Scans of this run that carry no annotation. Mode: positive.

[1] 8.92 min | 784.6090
133.0907  8
184.0800  6
309.2909  100
310.2944  21
784.6097  8

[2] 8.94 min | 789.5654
184.0799  4
309.2906  4
310.2943  4
311.2974  1
789.5657  100

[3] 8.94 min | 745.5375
309.2910  2
310.2942  2
311.2971  1
745.5375  100

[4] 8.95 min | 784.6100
133.0906  9
184.0802  21
309.2909  100
310.2940  22
784.6107  5

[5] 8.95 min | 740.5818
133.0904  7
309.2909  100
310.2942  22
740.5815  5

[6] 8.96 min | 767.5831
133.0904  7
184.0796  16
309.2907  100
310.2953  20

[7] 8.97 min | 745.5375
184.0798  1
309.2910  2
310.2944  2
311.2964  1
745.5380  100

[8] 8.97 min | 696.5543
133.0906  5
309.2910  100
310.2945  22

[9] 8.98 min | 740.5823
133.0903  6
309.2909  100
310.2944  22

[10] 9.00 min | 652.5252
309.2907  100
310.2940  21

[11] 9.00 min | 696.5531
133.0904  5
309.2908  100
310.2936  23

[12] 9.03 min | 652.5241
309.2903  100
310.2937  23

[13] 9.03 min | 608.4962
309.2901  100
310.2935  22

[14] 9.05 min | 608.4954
309.2900  100
310.2921  20

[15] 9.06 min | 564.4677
309.2895  100
310.2928  20

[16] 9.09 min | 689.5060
297.2900  3
298.2918  3
299.2942  1
549.5099  1
689.5070  100

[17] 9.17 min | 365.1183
109.1033  12
203.0558  4
365.1174  100

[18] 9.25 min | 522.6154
184.0752  3
381.3530  3
520.5940  2
522.6151  100

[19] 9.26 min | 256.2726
70.0670  8
84.0837  17
182.1950  6
238.2638  24
256.2727  100

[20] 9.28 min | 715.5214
184.0809  7
323.3040  3
575.5438  5
577.5502  6
578.5412  3
715.5214  100

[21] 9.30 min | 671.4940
184.0825  4
365.1094  3
575.5232  8
576.5201  3
577.5287  3
671.4937  100

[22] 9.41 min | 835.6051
184.0791  34
185.0839  4
309.2882  3
311.3076  4
365.1236  4
423.3188  4
646.6055  4
647.6125  3
651.5520  3
653.5674  6
835.6036  100

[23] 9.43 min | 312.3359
88.0781  19
310.3223  6
312.3364  100

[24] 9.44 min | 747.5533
184.0789  29
185.0841  2
265.2630  1
308.3052  3
309.3062  2
311.3072  2
312.3070  3
603.5578  6
604.5580  3
605.5720  17
606.5785  6
607.5791  2
745.5339  1
747.5491  100

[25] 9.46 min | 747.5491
184.0789  100
308.3038  13
339.3050  6
603.5531  30
604.5549  11
605.5695  58
606.5697  22
607.5774  10
747.5471  81

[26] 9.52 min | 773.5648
184.0787  100
185.0826  4
773.5635  59

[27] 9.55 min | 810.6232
146.9857  38
184.0784  100
185.0804  8
208.0061  6
605.5706  9
606.5757  4
625.5330  4
627.5515  19
628.5527  9
629.5754  8
749.5359  4
751.4951  5
751.5458  19
752.5497  10
808.6127  12
810.6218  33

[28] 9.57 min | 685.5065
184.0769  3
365.1163  1
685.5084  100

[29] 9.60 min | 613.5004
95.0888  14
109.1049  10
133.1037  14
135.1185  11
145.1046  9
147.1221  13
149.1353  11
159.1201  7
259.2120  21
260.2185  9
261.2274  25
333.2483  12
335.2692  27
336.2726  12
337.2876  15
539.4639  10
595.4910  13
613.5021  100

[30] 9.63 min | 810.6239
146.9843  34
184.0783  100
208.0054  9
605.5658  13
625.5321  4
627.5515  18
628.5524  12
629.5769  6
749.5286  6
751.5481  17
752.5525  16
808.5998  6
810.6250  37

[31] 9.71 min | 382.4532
184.0792  36
185.0834  6
382.4530  100

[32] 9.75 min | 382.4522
125.0033  6
184.0798  40
185.0805  6
236.2423  4
382.4525  100

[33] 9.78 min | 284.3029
69.0722  3
70.0686  3
71.0885  3
83.0881  5
84.0826  6
201.0603  3
210.8876  3
266.2927  10
267.2938  3
284.3018  100

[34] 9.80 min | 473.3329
249.0764  26
305.1398  45
306.1467  10
361.2027  100
362.2055  23
363.2151  5
417.2703  15
418.2712  7

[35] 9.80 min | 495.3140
494.5823  100
495.3141  50
495.5862  38

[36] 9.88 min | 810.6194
146.9842  31
184.0775  100
185.0777  8
208.0057  7
365.1148  4
605.5596  15
606.5627  5
625.5352  5
627.5519  17
628.5552  7
629.5632  7
749.5323  4
751.5444  19
752.5463  14
808.5996  5
810.6202  41

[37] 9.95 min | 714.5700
233.2331  4
245.2324  4
250.2591  9
262.2593  100
263.2638  18
272.2640  4
280.2699  15
504.4923  5
516.4906  22
517.4961  10
518.5060  7
534.5004  14
535.5084  7
696.5600  5

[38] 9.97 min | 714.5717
233.2340  5
245.2285  5
250.2605  8
262.2585  100
263.2646  18
272.2676  7
280.2723  12
504.4940  5
516.4920  22
517.4929  8
518.5063  8
534.5015  18
535.5062  5
571.4847  5
575.5204  4
696.5588  6

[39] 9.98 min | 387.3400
82.0662  5
124.9985  15
184.0774  100
185.0809  5
236.2436  35
237.2483  6
250.2559  7
264.2776  7

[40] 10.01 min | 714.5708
245.2309  4
250.2580  10
262.2596  100
263.2627  19
272.2638  8
280.2692  13
504.4907  5
516.4903  20
517.4936  8
518.5085  5
534.5029  17
535.5118  6
696.5607  5

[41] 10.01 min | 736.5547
184.0777  100
185.0839  7
592.5997  5
732.9757  9
733.4816  4
734.5885  10
736.5538  60

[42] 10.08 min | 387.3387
86.0970  5
125.0013  11
184.0776  100
185.0800  7
236.2021  5
236.2435  49
237.2436  12
250.2603  11
251.2669  5
354.3848  4

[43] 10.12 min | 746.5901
184.0778  20
265.2605  5
267.2745  5
308.3043  7
339.3002  5
603.5524  10
604.5434  5
605.5646  100
606.5680  39
607.5739  13

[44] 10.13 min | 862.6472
184.0770  14
252.2746  11
264.2743  100
265.2791  29
282.2883  15
284.0056  15
365.1111  7
502.5064  13
520.5191  53
521.5240  32
597.5022  6
603.5540  6
824.4146  7
842.4244  9
844.6326  8
845.6389  9
859.5848  6
860.1127  9

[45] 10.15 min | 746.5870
184.0780  32
267.2744  7
308.3022  7
341.3146  5
603.5460  7
605.5655  100
606.5682  53
607.5741  13

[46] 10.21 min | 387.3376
125.0032  18
184.0773  100
185.0782  8
236.2413  34
237.2445  8
250.2577  8

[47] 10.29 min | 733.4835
184.0765  100
309.2835  8
339.3018  5
437.2482  5
481.2758  5
575.5173  4
591.5775  11
597.5022  15
733.4857  45

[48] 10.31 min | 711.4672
309.2854  26
349.1937  7
365.1124  18
366.1189  10
383.2329  6
393.2172  15
437.2455  12
481.2694  6
657.4670  8
707.8169  6
711.4701  100

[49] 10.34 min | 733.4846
125.0040  6
184.0775  100
185.0813  14
309.2892  9
339.2959  9
365.1133  9
437.2395  11
481.2647  8
589.5276  6
591.5660  8
597.5029  19
731.6295  16
733.4834  80

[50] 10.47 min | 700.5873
184.0759  5
252.2725  9
264.2740  100
265.2778  22
282.2841  12
365.1111  4
502.5083  6
520.5224  13
521.5234  7
682.5800  6

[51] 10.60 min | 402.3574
85.0284  5
111.1182  5
127.0418  5
136.0531  46
137.0614  100
138.0678  47
139.0746  10
145.0510  9
150.0697  13
163.0688  7
177.0941  84
178.0974  15
184.0757  8
191.1103  11
264.2718  10
402.3582  51

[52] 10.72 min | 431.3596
137.0636  7
151.0775  62
152.0792  8
161.0656  8
165.0562  18
165.0916  31
167.0725  100
175.0765  11
177.0949  13
179.0728  21
189.0926  10
193.0898  23
203.1105  17
207.1063  14
217.1241  9
221.1180  9
365.1112  10
431.3618  21

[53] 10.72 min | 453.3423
187.0399  100
188.0437  11
205.0531  10
336.8127  4
453.3412  19

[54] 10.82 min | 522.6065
155.1461  3
183.1701  1
270.3216  3
299.2265  3
321.2095  1
327.2567  1
411.3564  4
520.5887  3
522.6070  100

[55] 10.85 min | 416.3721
150.0687  24
151.0767  100
152.0824  18
177.0925  6
191.1091  23
416.3726  31

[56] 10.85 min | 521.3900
71.0867  12
127.1149  12
270.3214  15
271.1913  12
271.3215  11
433.3374  14
521.3889  100

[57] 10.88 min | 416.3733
150.0699  19
151.0776  100
152.0836  15
177.0932  4
191.1108  18
416.3714  23

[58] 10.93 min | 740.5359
95.0872  4
109.1034  5
263.2422  13
306.2827  6
337.2812  5
599.5145  100
600.5166  42
601.5252  9

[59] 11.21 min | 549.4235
127.1122  6
155.1463  4
183.1813  3
327.2624  8
328.2628  4
349.2451  5
355.2945  13
356.2896  4
365.1167  4
377.2710  7
383.3254  16
405.2997  4
406.3077  5
411.3585  9
412.3630  3
433.3400  8
549.4219  100

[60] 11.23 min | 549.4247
99.0820  4
127.1124  6
155.1456  11
183.1761  7
299.2297  5
327.2602  11
349.2389  7
355.2916  18
356.2987  4
377.2706  5
405.3038  5
411.3582  11
433.3382  5
434.3458  4
549.4242  100

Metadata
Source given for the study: food metagenome
Instrument: maXis
Material: Infant_formula_NFS
Extract: ethanol-water (9:1)
Food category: food_source_plant
Method: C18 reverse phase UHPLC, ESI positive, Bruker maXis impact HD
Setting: liquid
Title: GFOP - Food - Beverage - Data set 1
Accession: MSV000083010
